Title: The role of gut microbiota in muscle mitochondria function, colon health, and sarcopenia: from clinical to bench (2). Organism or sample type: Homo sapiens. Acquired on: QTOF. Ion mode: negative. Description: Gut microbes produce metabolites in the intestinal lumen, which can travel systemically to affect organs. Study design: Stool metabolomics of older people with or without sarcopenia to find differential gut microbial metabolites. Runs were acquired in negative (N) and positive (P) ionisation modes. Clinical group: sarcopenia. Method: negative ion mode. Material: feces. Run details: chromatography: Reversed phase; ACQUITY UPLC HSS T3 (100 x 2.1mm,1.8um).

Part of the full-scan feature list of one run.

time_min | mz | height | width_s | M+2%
5.17 | 201.025 | 3.7e2 | 16 | -
5.17 | 383.152 | 3.2e2 | 2 | -
5.18 | 536.321 | 7.2e2 | 3 | -
5.18 | 177.845 | 4.9e2 | 44 | -
5.18 | 173.013 | 3.3e2 | 14 | -
5.18 | 354.192 | 3.2e2 | 2 | -
5.19 | 423.274 | 6.8e2 | 8 | -
5.19 | 179.841 | 4.0e2 | 18 | -
5.19 | 331.154 | 3.5e2 | 2 | -
5.19 | 415.176 | 2.8e2 | 5 | -
5.19 | 583.292 | 2.7e2 | 6 | -
5.19 | 394.197 | 8.2e2 | 5 | -
5.20 | 491.284 | 5.2e2 | 11 | -
5.20 | 255.159 | 3.2e2 | 4 | -
5.21 | 468.258 | 4.4e2 | 2 | -
5.21 | 215.129 | 3.0e2 | 6 | -
5.22 | 220.846 | 5.2e2 | 44 | -
5.22 | 362.124 | 3.6e2 | 6 | -
5.22 | 429.248 | 3.3e2 | 8 | -
5.23 | 465.284 | 1.7e3 | 3 | -
5.23 | 566.104 | 9.9e2 | 3 | -
5.23 | 568.103 | 8.9e2 | 2 | -
5.23 | 501.250 | 5.3e2 | 2 | -
5.23 | 463.221 | 4.5e2 | 2 | -
5.23 | 487.266 | 4.4e2 | 2 | -
5.23 | 525.212 | 4.2e2 | 2 | -
5.23 | 243.160 | 4.0e2 | 37 | -
5.23 | 269.139 | 2.6e2 | 3 | -
5.24 | 429.195 | 6.5e2 | 5 | -
5.24 | 535.374 | 5.6e2 | 3 | -
5.24 | 485.235 | 5.5e2 | 4 | -
5.24 | 599.287 | 3.2e2 | 3 | -
5.24 | 224.062 | 3.9e2 | 8 | -
5.25 | 357.101 | 8.9e2 | 3 | -
5.26 | 343.212 | 3.5e2 | 8 | -
5.26 | 103.977 | 2.9e2 | 4 | -
5.27 | 550.184 | 9.0e2 | 3 | -
5.27 | 168.030 | 7.8e2 | 7 | -
5.27 | 503.266 | 6.3e2 | 3 | -
5.27 | 537.341 | 5.3e2 | 3 | -
5.27 | 341.196 | 4.3e2 | 3 | -
5.27 | 257.139 | 4.3e2 | 5 | -
5.27 | 555.240 | 3.6e2 | 2 | -
5.27 | 981.015 | 3.5e2 | 11 | -
5.27 | 536.140 | 3.5e2 | 3 | -
5.27 | 409.188 | 3.1e2 | 3 | -
5.28 | 465.238 | 1.5e3 | 4 | 45
5.28 | 527.228 | 1.5e3 | 4 | -
5.28 | 445.188 | 1.4e3 | 5 | -
5.28 | 572.115 | 1.2e3 | 3 | -
5.28 | 837.547 | 1.1e3 | 2 | -
5.28 | 489.282 | 9.4e2 | 4 | -
5.28 | 381.227 | 7.9e2 | 3 | -
5.28 | 571.217 | 7.5e2 | 3 | -
5.28 | 581.404 | 6.9e2 | 3 | -
5.28 | 521.272 | 4.1e2 | 2 | -
5.29 | 193.816 | 5.2e2 | 124 | -
5.29 | 414.229 | 4.8e2 | 5 | -
5.29 | 268.953 | 3.2e2 | 8 | -
5.29 | 544.198 | 2.9e2 | 3 | -
5.29 | 343.117 | 4.0e2 | 2 | -
5.29 | 213.113 | 3.7e2 | 15 | -
5.30 | 601.303 | 1.1e3 | 4 | -
5.30 | 188.071 | 6.4e2 | 3 | -
5.30 | 527.295 | 5.8e2 | 2 | -
5.30 | 428.227 | 4.3e2 | 2 | -
5.30 | 583.293 | 4.1e2 | 8 | -
5.30 | 412.215 | 4.0e2 | 6 | -
5.31 | 401.210 | 4.3e2 | 3 | -
5.31 | 415.177 | 4.0e2 | 2 | -
5.31 | 425.254 | 3.8e2 | 2 | -
5.31 | 119.037 | 2.8e2 | 4 | -
5.32 | 115.077 | 6.9e2 | 3 | -
5.32 | 103.920 | 2.6e2 | 5 | -
5.33 | 521.346 | 7.1e2 | 4 | -
5.33 | 461.194 | 4.9e2 | 3 | -
5.33 | 369.228 | 3.8e2 | 4 | -
5.34 | 259.816 | 1.6e3 | 48 | -
5.34 | 421.258 | 5.9e2 | 3 | -
5.34 | 385.222 | 3.8e2 | 12 | -
5.34 | 313.165 | 4.3e2 | 6 | -
5.35 | 614.352 | 8.3e2 | 3 | -
5.35 | 387.199 | 3.4e2 | 4 | -
5.35 | 307.050 | 3.3e2 | 2 | -
5.35 | 310.025 | 2.7e2 | 2 | -
5.36 | 534.306 | 8.4e2 | 3 | -
5.36 | 231.063 | 5.9e2 | 3 | -
5.36 | 937.491 | 3.8e2 | 2 | -
5.37 | 211.133 | 5.5e2 | 3 | -
5.37 | 271.061 | 3.6e2 | 4 | -
5.38 | 445.190 | 1.0e3 | 3 | -
5.38 | 381.227 | 4.3e2 | 2 | -
5.38 | 407.174 | 3.5e2 | 4 | -
5.39 | 297.983 | 5.1e2 | 12 | -
5.39 | 514.891 | 3.8e2 | 38 | -
5.39 | 223.841 | 7.3e2 | 13 | -
5.39 | 607.312 | 4.2e2 | 3 | -
5.39 | 299.979 | 3.4e2 | 8 | -
5.39 | 299.185 | 3.1e2 | 7 | -
5.40 | 174.121 | 6.7e2 | 25 | -
5.40 | 203.832 | 6.6e2 | 26 | -
5.41 | 166.866 | 4.8e2 | 24 | -
5.41 | 599.287 | 4.1e2 | 4 | -
5.41 | 173.083 | 3.5e2 | 7 | -
5.41 | 253.827 | 3.4e2 | 7 | -
5.41 | 211.000 | 2.7e2 | 8 | -
5.42 | 574.278 | 4.9e2 | 3 | -
5.42 | 511.282 | 4.0e2 | 5 | -
5.42 | 249.977 | 3.2e2 | 4 | -
5.42 | 173.013 | 3.2e2 | 21 | -
5.43 | 119.947 | 4.4e2 | 9 | -
5.43 | 194.956 | 3.1e2 | 4 | -
5.44 | 347.186 | 4.5e2 | 2 | -
5.44 | 581.277 | 4.1e2 | 3 | -
5.44 | 241.144 | 4.1e2 | 40 | -
5.44 | 170.885 | 3.2e2 | 4 | -
5.44 | 243.899 | 6.7e2 | 11 | -
5.44 | 253.064 | 5.1e2 | 11 | -
5.45 | 195.933 | 7.2e2 | 11 | -
5.45 | 179.841 | 4.6e2 | 26 | -
5.45 | 125.874 | 4.1e2 | 12 | -
5.45 | 400.216 | 3.6e2 | 3 | -
5.46 | 675.301 | 1.2e3 | 3 | -
5.46 | 201.802 | 9.6e2 | 59 | -
5.46 | 515.267 | 9.2e2 | 4 | -
5.46 | 197.903 | 6.0e2 | 11 | -
5.46 | 427.230 | 4.3e2 | 11 | -
5.46 | 201.025 | 4.1e2 | 25 | -
5.47 | 570.340 | 8.0e2 | 3 | -
5.47 | 430.225 | 6.7e2 | 4 | -
5.48 | 251.128 | 1.4e3 | 3 | -
5.48 | 379.212 | 9.3e2 | 4 | -
5.48 | 357.190 | 3.1e2 | 3 | -
5.49 | 409.223 | 5.0e2 | 18 | -
5.49 | 296.114 | 4.5e2 | 2 | -
5.49 | 597.233 | 4.2e2 | 2 | -
5.49 | 563.253 | 3.2e2 | 2 | -
5.50 | 463.222 | 1.5e3 | 3 | 62
5.50 | 490.241 | 1.4e3 | 3 | -
5.50 | 501.251 | 9.9e2 | 3 | -
5.50 | 525.212 | 9.5e2 | 3 | -
5.50 | 487.263 | 8.0e2 | 4 | -
5.50 | 570.099 | 5.5e2 | 3 | -
5.50 | 528.341 | 4.3e2 | 3 | -
5.50 | 569.201 | 3.9e2 | 2 | -
5.50 | 271.155 | 3.8e2 | 4 | -
5.50 | 833.515 | 3.7e2 | 2 | -
5.50 | 1036.992 | 3.4e2 | 65 | -
5.50 | 566.227 | 3.3e2 | 2 | -
5.51 | 487.266 | 8.1e2 | 4 | -
5.51 | 345.227 | 5.7e2 | 3 | -
5.51 | 383.206 | 4.5e2 | 18 | -
5.51 | 476.089 | 3.3e2 | 2 | -
5.51 | 542.183 | 3.1e2 | 2 | -
5.52 | 272.129 | 1.6e3 | 3 | -
5.52 | 373.092 | 6.9e2 | 3 | -
5.52 | 317.114 | 5.6e2 | 3 | -
5.52 | 432.240 | 5.0e2 | 5 | -
5.52 | 271.061 | 4.9e2 | 2 | -
5.52 | 539.314 | 4.6e2 | 2 | -
5.52 | 225.112 | 4.1e2 | 6 | -
5.53 | 174.997 | 1.6e3 | 3 | -
5.53 | 503.336 | 5.5e2 | 4 | -
5.54 | 248.129 | 6.5e2 | 5 | -
5.54 | 459.250 | 4.5e2 | 2 | -
5.54 | 983.990 | 3.5e2 | 40 | -
5.54 | 423.274 | 7.6e2 | 3 | -
5.54 | 545.276 | 4.7e2 | 5 | -
5.55 | 521.322 | 1.7e3 | 3 | -
5.55 | 673.285 | 4.2e2 | 2 | -
5.55 | 103.977 | 2.5e2 | 4 | -
5.56 | 564.362 | 5.0e2 | 2 | -
5.57 | 456.270 | 3.8e2 | 2 | -
5.57 | 519.342 | 3.8e2 | 2 | -
5.57 | 412.216 | 3.6e2 | 6 | -
5.57 | 255.764 | 2.8e2 | 3 | -
5.58 | 258.819 | 4.5e2 | 45 | -
5.58 | 429.250 | 4.0e2 | 9 | -
5.59 | 327.217 | 8.0e2 | 10 | -
5.59 | 437.001 | 7.0e2 | 2 | -
5.59 | 312.137 | 6.8e2 | 2 | -
5.59 | 598.332 | 3.7e2 | 2 | -
5.59 | 571.313 | 3.5e2 | 2 | -
5.59 | 245.895 | 3.3e2 | 10 | -
5.59 | 94.981 | 2.5e2 | 3 | -
5.59 | 429.194 | 8.4e2 | 4 | -
5.59 | 401.024 | 6.6e2 | 2 | -
5.59 | 339.156 | 5.2e2 | 2 | -
5.59 | 438.998 | 4.6e2 | 2 | -
5.59 | 403.020 | 3.9e2 | 2 | -
5.60 | 192.958 | 8.7e2 | 12 | -
5.60 | 585.308 | 7.7e2 | 6 | -
5.60 | 110.984 | 3.1e2 | 4 | -
5.60 | 417.321 | 3.0e2 | 5 | -
5.61 | 315.180 | 7.8e2 | 3 | -
5.61 | 197.117 | 4.4e2 | 2 | -
5.61 | 256.821 | 4.4e2 | 24 | -
5.61 | 385.169 | 4.0e2 | 5 | -
5.61 | 170.885 | 3.6e2 | 10 | -
5.61 | 363.940 | 3.5e2 | 10 | -
